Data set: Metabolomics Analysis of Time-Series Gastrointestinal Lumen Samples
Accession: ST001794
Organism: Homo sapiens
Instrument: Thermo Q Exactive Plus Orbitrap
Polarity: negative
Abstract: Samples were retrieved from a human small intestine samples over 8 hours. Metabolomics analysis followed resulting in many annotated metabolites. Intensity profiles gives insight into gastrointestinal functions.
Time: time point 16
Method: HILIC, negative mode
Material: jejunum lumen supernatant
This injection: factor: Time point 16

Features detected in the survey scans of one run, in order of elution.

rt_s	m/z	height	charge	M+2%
110	115.919	5.5e5	-	-
110	159.065	3.5e5	1	-
110	165.018	6.0e5	-	-
111	137.034	2.4e5	-	-
111	116.927	2.9e5	-	-
112	181.049	6.1e5	1	-
112	144.922	4.6e5	-	-
112	211.082	3.4e5	-	-
112	132.866	2.3e5	-	-
113	84.007	1.6e5	-	-
113	310.074	8.1e4	1	-
113	137.034	5.4e5	1	3
113	112.984	3.5e5	-	-
113	173.019	2.6e5	-	-
113	263.996	9.4e4	1	-
114	415.178	1.1e5	1	-
114	85.003	1.0e5	-	-
114	84.007	1.7e5	-	-
115	201.039	1.2e5	-	-
115	185.961	1.1e5	-	-
115	132.866	2.3e5	-	-
115	239.055	8.2e4	-	-
115	144.922	4.9e5	-	-
115	215.072	4.8e5	1	-
115	335.076	4.8e5	1	-
115	89.023	3.3e5	-	-
115	202.964	3.1e5	-	-
115	116.927	2.7e5	-	-
115	171.026	2.2e5	-	-
115	229.068	1.5e5	-	-
115	149.041	1.5e5	-	-
115	214.076	1.1e5	-	-
116	293.066	2.6e5	-	-
116	259.009	1.9e5	2	-
117	160.997	7.8e4	-	-
117	193.049	3.4e5	1	-
117	413.162	2.5e5	1	-
117	101.932	2.5e5	-	-
117	68.251	1.2e5	-	-
118	185.044	4.4e5	1	-
118	190.049	1.4e5	-	-
119	112.984	3.7e5	-	-
119	169.832	2.6e5	-	-
119	113.023	1.0e5	-	-
120	132.866	3.3e5	-	-
120	167.835	2.3e5	-	-
120	171.830	1.3e5	-	-
120	140.984	9.8e4	-	-
121	287.022	2.2e5	-	-
121	207.029	1.3e5	1	-
121	199.060	3.6e5	1	-
121	116.927	2.8e5	-	-
121	447.059	2.5e5	1	-
121	225.025	1.7e5	-	-
121	85.028	1.6e5	-	-
121	220.060	1.4e5	-	-
121	272.022	1.2e5	-	-
122	144.922	5.4e5	1	-
122	211.018	2.7e5	1	-
122	211.060	7.7e4	-	-
122	187.060	1.3e5	1	-
122	155.070	8.6e4	-	-
123	116.927	3.0e5	-	-
124	144.922	5.4e5	-	-
124	171.065	2.4e5	1	-
124	237.075	1.5e5	-	-
124	180.032	5.5e5	1	5
124	103.038	2.9e5	-	-
124	184.060	7.8e4	-	-
125	173.044	2.8e5	-	-
125	271.165	2.5e5	1	-
125	110.956	1.1e5	-	-
125	261.136	9.4e4	1	28
126	286.038	3.4e5	1	5
126	415.215	1.1e5	1	-
126	129.018	3.5e5	-	-
127	116.927	3.0e5	-	-
128	131.033	4.3e5	-	-
128	110.974	3.6e5	-	-
128	158.081	8.6e4	-	-
128	561.326	1.9e5	1	-
129	117.054	1.2e5	-	-
129	144.922	5.0e5	-	-
130	110.974	4.3e5	-	-
130	84.007	2.0e5	-	-
130	65.013	2.8e5	-	-
131	211.046	1.4e5	1	-
131	171.011	2.3e5	-	-
131	201.075	8.9e4	1	-
131	270.007	7.7e4	1	-
132	413.162	1.1e5	1	-
132	132.866	3.4e5	-	-
132	146.964	2.8e5	-	-
132	129.018	2.5e5	-	-
133	132.866	3.8e5	-	-
133	548.088	1.2e5	-	-
133	252.008	1.9e5	2	-
134	145.049	5.6e5	1	-
134	398.071	1.0e5	-	-
134	503.031	2.5e5	1	9
134	471.240	8.3e4	1	-
134	113.023	1.7e5	-	-
134	423.074	9.5e4	-	-
135	115.919	5.4e5	-	-
135	248.921	3.7e5	-	-
135	183.065	9.2e4	-	-
135	129.018	3.2e5	1	-
135	248.892	1.4e5	-	-
135	243.898	5.7e5	-	-
135	223.871	2.2e5	-	-
135	159.885	9.4e4	-	-
136	65.013	2.5e5	-	-
136	225.039	1.2e5	1	-
136	63.991	1.5e5	-	-
136	240.901	1.1e5	-	-
136	241.034	1.0e5	1	-
136	432.310	8.9e4	1	-
137	134.893	4.6e5	-	-
137	221.873	2.8e5	-	-
137	275.022	2.5e5	-	-
137	161.912	2.1e5	-	-
137	136.890	1.5e5	-	-
137	227.055	1.4e5	-	-
137	180.065	1.2e5	-	-
137	241.898	1.1e5	-	-
137	495.306	1.0e5	1	-
137	62.984	8.1e4	-	-
137	303.086	7.5e4	-	-
137	115.919	5.5e5	-	-
137	144.922	4.3e5	-	-
137	65.013	2.3e5	-	-
137	245.894	2.3e5	-	-
138	129.018	2.2e5	-	-
138	61.989	1.5e5	-	-
138	115.919	5.6e5	-	-
138	132.866	3.8e5	-	-
138	442.124	1.7e5	-	-
138	379.128	1.2e5	1	-
139	197.067	3.3e5	-	-
139	288.057	2.2e5	-	-
139	61.978	1.8e5	-	-
139	194.854	1.2e5	-	-
139	132.866	4.0e5	-	-
139	65.013	2.1e5	-	-
139	226.059	1.8e5	-	-
139	447.059	1.4e5	1	-
139	61.996	1.4e5	-	-
139	61.989	1.1e5	-	-
139	196.852	1.0e5	-	-
140	168.029	8.7e4	-	-
140	155.864	8.3e4	-	-
140	144.065	1.7e5	1	-
140	161.044	4.3e5	1	-
140	286.038	2.1e5	-	-
140	84.007	1.2e5	-	-
140	153.867	1.1e5	-	-
141	144.922	5.0e5	-	-
141	273.006	4.5e5	1	5
141	65.013	2.1e5	-	-
141	216.980	1.8e5	1	-
141	207.050	1.4e5	1	-
142	204.980	3.3e5	1	-
142	144.922	5.1e5	-	-
142	89.023	3.6e5	-	-
142	138.054	8.7e4	-	-
143	116.927	2.8e5	-	-
143	515.303	2.4e5	-	-
143	413.162	1.1e5	1	-
143	377.069	4.4e5	1	4
143	112.984	3.7e5	-	-
143	502.083	9.0e4	1	-
143	89.023	4.2e5	-	-
143	158.044	9.9e4	-	-
144	228.008	3.3e5	2	-
144	258.019	5.9e5	2	-
144	132.866	3.9e5	-	-
145	144.922	5.3e5	-	-
145	112.984	3.8e5	-	-
145	209.021	2.4e5	1	36
145	147.028	1.5e5	-	-
145	357.104	1.1e5	-	-
145	479.007	7.5e4	1	-
145	227.055	2.1e5	1	-
146	211.046	4.0e5	1	-
146	253.071	2.1e5	-	-
146	265.071	1.2e5	-	-
146	317.149	7.7e4	-	-
146	581.239	7.5e4	1	-
147	185.044	2.2e5	1	-
147	135.043	1.5e5	-	-
147	127.038	9.8e4	-	-
147	171.011	1.2e5	-	-
148	116.919	1.2e5	-	-
149	112.984	3.8e5	1	-
149	116.927	3.1e5	-	-
149	144.922	5.3e5	-	-
149	132.866	3.9e5	-	-
149	187.060	1.5e5	-	-
150	61.987	4.9e5	-	-
150	89.023	3.9e5	-	-
